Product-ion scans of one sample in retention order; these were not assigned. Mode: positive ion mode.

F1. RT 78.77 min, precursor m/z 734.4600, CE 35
716.4025	100
518.9573	74
604.1568	50
491.7531	42
665.2527	42
515.2912	36
529.1644	35
572.4002	32
359.1010	29
652.7741	27
376.1462	26
451.2452	26
260.9664	25
379.2559	25
512.2936	23
307.0859	22
468.2851	20
594.7438	20
546.1694	18
396.2538	18
676.7441	17
318.3666	17
581.1703	16
485.5634	16
532.5568	15
387.4376	15
543.9350	14
699.1612	13

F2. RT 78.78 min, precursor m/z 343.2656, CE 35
325.3007	100
245.1315	12
244.1703	10
149.0880	7
150.0538	7
151.1191	6
307.2788	4
243.0983	3

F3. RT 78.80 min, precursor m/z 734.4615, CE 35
613.0989	100
592.5877	66
716.5848	51
550.2635	47
491.3819	46
488.6602	42
448.5470	42
681.0184	41
676.6467	41
507.3790	38
493.1243	35
414.2377	31
365.2341	31
438.7517	31
571.3839	31
581.7631	30
644.4350	30
367.1950	29
425.0908	25
672.4894	25
377.3990	25
406.1917	21
343.1026	21
314.3285	21
399.8904	21
562.1429	20
586.5633	19
572.3499	19

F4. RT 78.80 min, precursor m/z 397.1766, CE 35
379.3459	100
369.2719	7
263.0955	6
337.3208	6
380.3541	6
239.0080	4
211.2411	4
192.9458	4
293.1336	4
257.2215	4
253.1341	3

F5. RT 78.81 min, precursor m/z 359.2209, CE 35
343.2061	100
325.2060	23
333.0385	13
342.3676	13
315.2762	7
149.0719	7
227.1578	7
303.1856	7
287.1843	6
279.3285	6
273.2291	6
180.8903	6
321.2423	6
185.1450	5
232.2246	3
261.2686	3

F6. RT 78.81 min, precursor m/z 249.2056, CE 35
228.1249	100
231.0675	93
173.0237	88
234.1041	42
221.0035	37
203.0383	34
237.1715	18
137.1393	16
205.9225	16
190.9987	16
235.0866	15
205.0739	12
207.2208	11
174.8660	10
232.1756	10
134.9208	9
101.0289	9
154.9019	8
152.9881	6
171.1427	5
189.9432	5
133.0708	5
119.0375	4
207.9673	4
193.1431	4
109.9709	4
211.1471	4
218.1918	4

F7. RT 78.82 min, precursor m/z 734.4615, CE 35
491.4751	100
381.1455	49
266.7910	45
646.6691	43
713.7061	42
503.4705	41
618.8273	40
370.2713	36
229.0344	35
517.3433	34
677.6027	32
355.0858	31
421.2196	31
520.4119	30
539.0834	28
651.0121	26
483.3716	26
485.3806	26
563.7007	25
635.1888	23
700.5173	23
555.5381	22
675.4818	22
521.4087	22
689.5257	21
523.3388	20
407.1218	20
365.3055	19

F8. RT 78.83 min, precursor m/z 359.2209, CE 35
343.3099	100
148.9495	12
334.1903	7
165.0481	6
255.1066	5
249.1523	5
302.9990	5
352.3503	4
260.9532	4
324.2209	4
286.9931	4

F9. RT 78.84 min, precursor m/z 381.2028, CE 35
364.3030	100
246.2154	71
363.2851	39
323.7014	27
341.1531	14
328.3094	13
299.2354	11
162.9033	9
288.0650	7
298.2380	7
297.3685	7
191.0151	7
148.9744	6
109.1162	6
251.8934	6
308.2252	6
300.2879	6
190.0046	6
259.2280	6
267.2288	5
232.2363	5
148.0142	5
368.2115	4
374.0563	4
269.1909	4
242.1887	4
192.0933	4
136.9964	4

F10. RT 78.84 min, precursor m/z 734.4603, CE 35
491.3069	100
675.3395	65
654.5461	64
271.2442	48
269.0616	44
726.4816	44
601.3562	41
569.4343	36
378.3382	31
509.6559	30
661.9752	28
477.0953	28
591.2087	28
461.3708	27
423.2793	27
435.4765	25
718.0295	24
677.2385	23
447.3257	22
223.0962	21
393.2599	21
522.1006	21
495.2777	21
224.9451	20
420.1441	20
699.4393	20
605.1503	17
554.2039	17

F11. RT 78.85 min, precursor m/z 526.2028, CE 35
508.2100	100
281.0775	24
423.4429	23
353.1483	22
394.1500	22
509.2388	19
466.1746	18
396.1652	18
517.4487	17
489.8459	17
452.5322	15
327.2615	14
236.7517	11
348.3453	11
337.4127	10
302.3428	9
443.1087	9
336.3359	9
325.3299	9
422.5036	8
351.0768	8
414.2915	8
151.9821	7
361.1783	7
393.1495	7
451.4310	7
470.3000	6
481.5369	6

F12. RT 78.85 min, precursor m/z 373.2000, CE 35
355.2438	100
354.3208	40
284.3075	23
148.9405	18
283.3310	15
329.1485	13
309.1172	12
296.7755	12
257.1023	12
364.3611	11
310.9720	11
327.8071	10
313.1130	9
210.2571	9
218.2527	9
298.3168	8
356.1267	8
269.0731	8
255.1459	7
281.1802	7
237.2541	6
141.0803	6
151.1247	5
232.8808	5
263.2744	5
162.9344	5
153.0166	4
199.9819	4

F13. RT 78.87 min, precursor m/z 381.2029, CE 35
364.3310	100
246.1601	82
245.1574	53
363.3080	36
190.0099	24
365.2331	9
230.9927	9
343.8610	8
161.1066	8
177.1270	8
298.3147	8
308.0130	7
247.2677	6
312.2338	6
267.2963	6
320.9781	6
353.9411	6
341.1824	5
204.2265	5
351.1859	5
350.2643	5
230.1941	4
252.9658	4
289.0260	4
120.9518	3
256.1623	3
347.2338	3

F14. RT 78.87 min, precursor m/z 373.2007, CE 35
283.2672	100
355.2485	99
363.7936	47
354.3614	24
343.3355	23
149.1254	22
275.1332	16
310.9904	16
294.2901	15
309.1248	13
271.2003	13
345.3325	12
189.2157	10
357.1291	10
304.8981	10
264.8666	9
133.0749	9
290.9162	8
263.1921	8
325.4055	8
245.1750	8
301.0414	7
163.8904	7
240.1955	6
316.9894	6
214.1010	6
301.7598	5
313.3539	5

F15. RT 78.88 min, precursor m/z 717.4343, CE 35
564.2659	100
699.1689	37
673.3526	20
520.3710	17
546.3646	16
657.3735	16
269.2075	13
552.3899	12
534.1755	11
681.1660	11
679.1934	10
553.3442	10
671.6940	9
687.6104	8
473.2562	8
571.6559	8
367.4318	7
689.1898	7
536.4686	7
685.3754	7
224.8586	7
365.3941	6
634.7253	6
477.4489	6
659.5010	6
369.2986	6
664.5105	5
630.7331	5

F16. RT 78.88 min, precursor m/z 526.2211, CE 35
508.3834	100
380.9175	58
378.3854	52
509.3011	48
442.9251	44
507.2891	28
334.2055	28
229.0417	28
274.2158	24
354.4039	22
395.4741	20
448.3808	20
467.4130	20
440.4889	20
491.3749	20
512.4686	20
466.3701	18
407.1160	18
497.5549	17
464.5342	16
351.3028	16
468.4794	15
480.1959	15
482.3427	15
405.0521	15
194.1849	15
430.4826	15
510.1956	14

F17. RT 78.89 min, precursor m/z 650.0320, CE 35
271.0060	100
593.2758	39
631.3228	38
475.0221	31
617.2094	23
632.2709	22
491.3395	20
573.3569	19
591.2429	18
272.0544	18
470.3925	18
507.0033	18
503.4047	13
613.3779	12
385.0825	12
365.3929	12
607.3824	11
537.1768	11
469.1483	11
409.3096	11
552.6032	11
461.2906	10
345.4160	10
560.5530	10
488.0992	10
561.4258	10
519.3415	9
603.5203	9

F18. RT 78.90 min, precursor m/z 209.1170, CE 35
194.0336	100
168.0328	36
181.0337	10
176.9952	7

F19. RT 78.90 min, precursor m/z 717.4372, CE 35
564.0540	100
699.3148	69
520.1764	64
546.3456	34
529.3627	26
685.2247	25
583.5398	19
293.2904	14
624.5386	14
269.0293	13
499.9848	12
267.1540	12
604.6387	10
445.2793	10
381.3447	9
391.1395	8
615.4230	8
413.3984	8
575.8332	7
379.1996	7
559.1857	7
657.1019	7
385.7072	6
307.3157	6
453.5195	5
464.9422	5
243.1858	5
533.5941	5

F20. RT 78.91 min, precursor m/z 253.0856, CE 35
151.0039	100
238.1379	49
235.1323	16
225.0598	13
129.0049	12
211.0056	9
197.0651	7
224.1220	6
207.2173	6
166.9567	5
179.0560	4
169.0150	4
210.1081	4
151.9909	4
185.2242	3

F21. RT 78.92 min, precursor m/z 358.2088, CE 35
312.2843	100
314.2905	85
106.0414	79
172.9835	54
342.0327	46
203.1426	39
296.2762	38
242.1033	36
219.0579	31
246.1300	31
282.2627	29
342.9464	29
313.2745	27
175.1228	26
176.9564	24
252.1359	24
299.3652	22
316.1987	19
297.3604	19
187.9279	19
330.1439	18
201.0672	16
344.4049	16
341.3985	15
286.1815	14
203.9198	12
156.1344	12
196.2195	10

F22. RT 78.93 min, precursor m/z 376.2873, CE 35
358.1889	100
359.1966	32
255.3210	32
327.1984	29
305.2588	28
357.2806	23
331.8091	22
293.2009	18
347.8993	16
339.8680	12
264.3021	12
340.9528	11
265.0922	10
326.1569	10
346.2968	10
308.8877	10
351.2010	10
270.1864	9
319.2970	8
316.0721	6
208.0424	6
344.6795	5
138.9749	4

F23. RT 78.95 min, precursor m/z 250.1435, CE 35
232.1781	100
235.1167	95
180.1522	38
204.1967	27
207.1727	23
208.1715	20
231.2650	18
175.1177	17
221.2314	14
209.1523	12
173.0729	8
217.2028	8
236.1816	7
193.9431	7
176.1978	7
211.0838	5
205.0999	5
124.0818	5
79.1108	5
178.0845	4
148.8353	4
223.2744	4

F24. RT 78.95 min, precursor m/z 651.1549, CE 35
271.1680	100
519.0447	67
565.1032	7
433.0579	5
475.1936	3
403.2298	3

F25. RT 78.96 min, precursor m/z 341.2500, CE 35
149.0841	100
243.1906	92
323.1462	89
191.0730	25
177.0498	18
217.1040	15
285.1800	13
233.1672	7
281.1754	6
174.9799	6
241.0600	5
267.2567	5
257.1055	4
151.0735	4
259.0880	4
124.9618	4
201.0365	3
203.1640	3
215.1695	3
225.1560	3

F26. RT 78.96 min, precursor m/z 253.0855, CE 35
151.0107	100
238.2246	30
225.2231	25
128.9269	16
235.1533	15
196.9007	9
152.1074	7
185.2069	5
179.0677	4
167.1392	4
234.1144	4
210.1506	4
193.1822	4
207.0790	3
194.1183	3

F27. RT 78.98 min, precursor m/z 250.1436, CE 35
235.2503	100
204.2225	91
232.1703	74
162.1230	23
166.0620	19
218.0777	19
240.9947	16
122.9877	16
179.9550	15
190.2097	14
208.0501	12
220.1953	11
233.1288	10
136.0991	10
138.1499	10
188.0963	9
101.9901	8
173.9586	8
203.1175	7
209.0002	7
121.8343	7
195.0465	7
123.9691	6
110.1343	6
223.2807	5
175.0540	5
215.2510	5
134.9574	4

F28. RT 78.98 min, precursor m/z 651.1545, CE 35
271.0911	100
519.1204	60
433.1556	7
565.0510	5

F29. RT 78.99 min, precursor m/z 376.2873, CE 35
327.4065	100
358.4055	30
359.3570	22
255.2752	18
340.3154	17
266.3069	12
367.3313	12
178.2173	12
233.0975	12
352.7143	9
296.9078	9
332.2953	8
175.8797	8
225.1375	7
205.2042	7
316.7864	6
347.0752	5
150.9019	5
208.1596	5
169.0928	4
228.0375	4
122.9269	4
108.9940	4
289.2352	4
374.1587	4
213.8441	4
349.2472	3
203.0896	3

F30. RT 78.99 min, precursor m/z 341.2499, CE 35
149.0326	100
323.1889	99
243.1089	91
191.0508	27
177.1069	21
217.1613	19
285.0978	14
267.0936	8
281.3000	6
233.1162	6
257.0849	6
175.0909	5
241.1644	5
151.0825	5
125.1093	5
215.0821	5
205.0303	4
283.2101	3
259.1337	3
201.1296	3

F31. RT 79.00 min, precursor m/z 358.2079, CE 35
340.3590	100
280.7237	6
204.8223	5
168.1910	5
354.2141	4
298.9950	4
283.9530	4
257.0961	4
215.1525	3

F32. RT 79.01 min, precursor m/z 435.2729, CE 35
417.0319	100
271.1458	94
253.1745	52
235.1281	20
147.1263	13
217.2561	9
377.2181	8
399.2756	6
391.0799	6
273.1796	5
347.2236	5
165.0551	4
375.3250	4
351.3159	4
335.0576	3
389.2092	3
373.1108	3

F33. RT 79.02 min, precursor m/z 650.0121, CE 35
271.0293	100
631.3752	77
632.4046	34
470.0637	25
589.3597	22
509.2078	19
439.2133	17
491.5103	17
391.8650	16
591.2136	16
475.6608	15
239.2652	15
618.6125	13
519.2609	11
271.9705	11
435.2231	11
267.9994	10
483.0417	10
446.4592	9
377.4591	8
537.4234	8
341.1065	8
457.3224	8
427.2204	8
441.3807	8
422.4841	8
576.1719	7
362.2673	7

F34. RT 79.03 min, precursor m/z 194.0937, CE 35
179.0704	100
163.0536	92
164.9332	70
132.9904	40
161.9883	32
147.0428	32
160.9553	26
133.9657	17
144.0923	16
115.9561	12
130.9691	7
177.1554	7
129.9461	6
151.1404	5
132.0079	4
118.9105	4

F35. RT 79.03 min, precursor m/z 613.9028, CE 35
595.2486	100
482.8218	31
596.5847	25
411.0604	25
581.2648	21
423.2719	20
431.1411	19
367.3217	19
555.2082	18
570.3813	17
582.0973	16
511.5104	14
568.3969	14
583.0030	13
479.1869	13
553.7220	12
569.3102	12
397.2375	12
441.1425	12
577.2603	12
391.3325	12
255.2243	11
451.2775	11
578.0644	11
567.2743	11
552.7703	10
424.9749	10
604.2579	9

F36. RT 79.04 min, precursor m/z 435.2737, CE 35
271.0910	100
417.0411	86
253.1484	35
235.0507	14
217.2304	13
399.2277	8
147.0499	7
377.1269	7
164.9780	3
347.2607	3

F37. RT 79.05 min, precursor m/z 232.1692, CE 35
110.9822	100
121.9866	29
105.0251	11

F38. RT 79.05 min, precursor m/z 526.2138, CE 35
508.5502	100
208.0386	44
466.3397	44
418.2031	36
316.2601	35
494.3366	35
363.3712	29
379.2780	26
433.2330	26
372.3141	26
507.1492	25
489.7643	25
490.5823	24
371.1570	24
479.9844	22
278.0933	22
392.3589	21
408.4091	21
455.6946	20
494.9435	20
353.2371	20
412.3757	19
246.8323	19
309.1999	18
231.1530	18
286.2202	17
216.9734	16
328.3622	16

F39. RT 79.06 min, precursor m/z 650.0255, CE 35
631.4387	100
271.1239	55
591.4406	47
491.4850	46
470.4929	41
501.4473	38
475.2037	33
543.2902	28
604.7938	25
589.3417	23
323.2585	23
435.0859	23
593.2857	22
535.4391	21
353.3301	21
613.3282	21
403.4839	20
605.4797	20
517.2725	20
488.5071	20
443.2829	17
510.1993	17
395.7756	17
561.3565	17
632.4483	16
377.3985	16
412.1772	16
575.1984	16

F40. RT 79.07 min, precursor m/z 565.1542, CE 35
271.0329	100
433.0381	44
547.3676	5

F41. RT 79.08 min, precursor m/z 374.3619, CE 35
326.3674	100
356.3941	51
122.0585	6

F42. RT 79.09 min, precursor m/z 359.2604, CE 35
341.3487	100
259.0858	51
323.2285	26
303.2097	16
177.0469	12
245.1787	10
149.0335	7
271.1467	7
251.2317	7
134.8666	6
240.9103	5
285.2239	5
257.1583	5
313.3289	5
283.0121	4
265.0738	4
166.9318	4
223.2754	4
242.9846	4
316.7870	3
151.0272	3

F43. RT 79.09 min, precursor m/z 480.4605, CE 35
308.2996	100
462.2153	74
339.3748	49
463.0022	43
423.4569	43
436.3332	28
227.0809	24
435.3787	22
422.1463	22
239.0934	21
317.3176	21
337.1252	20
338.3906	18
444.3150	17
420.0734	17
350.3981	16
448.2689	15
195.0972	14
174.0624	13
258.1329	13
424.1305	13
422.8440	13
347.2876	12
319.3384	12
424.7699	12
445.2054	12
265.1943	12
156.0564	12

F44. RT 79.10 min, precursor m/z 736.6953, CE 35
519.0438	100
718.4006	80
719.3307	70
271.2595	68
275.3425	67
395.2702	57
491.2758	51
574.1939	48
493.2129	44
638.6047	43
266.9314	42
416.1485	42
502.6030	39
318.3026	39
520.0078	36
554.1929	33
409.1064	33
388.3114	30
581.7412	28
704.5784	27
550.0120	26
394.3905	22
289.3156	22
408.2085	22
645.8526	21
520.8193	21
523.2792	19
526.7491	19

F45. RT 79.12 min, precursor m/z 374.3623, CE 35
326.3964	100
356.4232	50
338.3709	7
121.9822	5

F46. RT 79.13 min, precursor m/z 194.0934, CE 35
179.0303	100
163.0214	93
165.0511	71
132.9881	45
146.9688	34
162.0395	34
161.0036	29
133.9879	18
143.9556	18
116.0020	11
177.1199	7
129.9635	7
131.0133	7
151.0931	6
132.0148	5
118.9367	4
101.9557	4

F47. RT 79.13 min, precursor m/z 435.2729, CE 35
418.1097	100
272.2200	73
271.1297	35
254.1960	28
253.1948	27
236.1810	18
218.1968	13
235.1425	11
184.0203	10
427.2592	10
400.3976	8
357.9545	8
305.2030	7
147.1301	7
273.2399	7
408.1149	7
350.1933	6
205.2269	5
376.2362	5
364.3730	5
406.0797	5
395.3756	5
419.1882	4
147.9815	4
378.2361	4
404.3963	4
226.0707	4
391.1961	4

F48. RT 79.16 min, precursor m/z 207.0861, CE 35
189.0534	100
151.1266	78
176.0756	70
128.9544	47
133.0062	44
145.0790	31
146.9774	30
177.0790	21
88.9716	17
175.1269	14
192.0671	14
179.0385	12
110.9589	8
149.0844	7
161.0359	7
82.9199	5
68.9137	5
163.0751	5
100.9929	4
197.9622	4
98.9818	4

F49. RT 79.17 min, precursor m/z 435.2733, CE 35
418.0767	100
272.0138	53
254.2256	38
271.0773	31
236.1745	15
419.3323	10
147.0419	10
253.1631	6
376.4539	5
374.3990	5
238.8555	5
147.8660	4
400.1499	4
274.9767	4
205.1790	4
357.2271	3

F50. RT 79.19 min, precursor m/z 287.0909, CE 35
202.9441	100

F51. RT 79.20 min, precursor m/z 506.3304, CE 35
327.0458	100
302.1563	40
488.0979	19
489.0740	17
456.9023	17
237.2347	16
448.5110	14
301.3770	14
235.1464	13
471.0813	12
463.4732	11
251.1777	10
332.2039	10
460.4585	8
309.0936	8
333.1086	6
165.1025	6
384.9888	6
470.3716	6
194.2224	6
475.5370	6
191.9317	5
403.0494	5
247.0268	5
253.2139	5
289.8625	4
422.9628	4
372.2969	4

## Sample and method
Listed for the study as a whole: Petroselinum crispum, blank sample
Acquired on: LTQ-FT (Thermo Fisher Scientific)
Sample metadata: cultivar: Paramount; organism: Petroselinum crispum; tissue: shoot
Title: LC-MS analysis of parsley
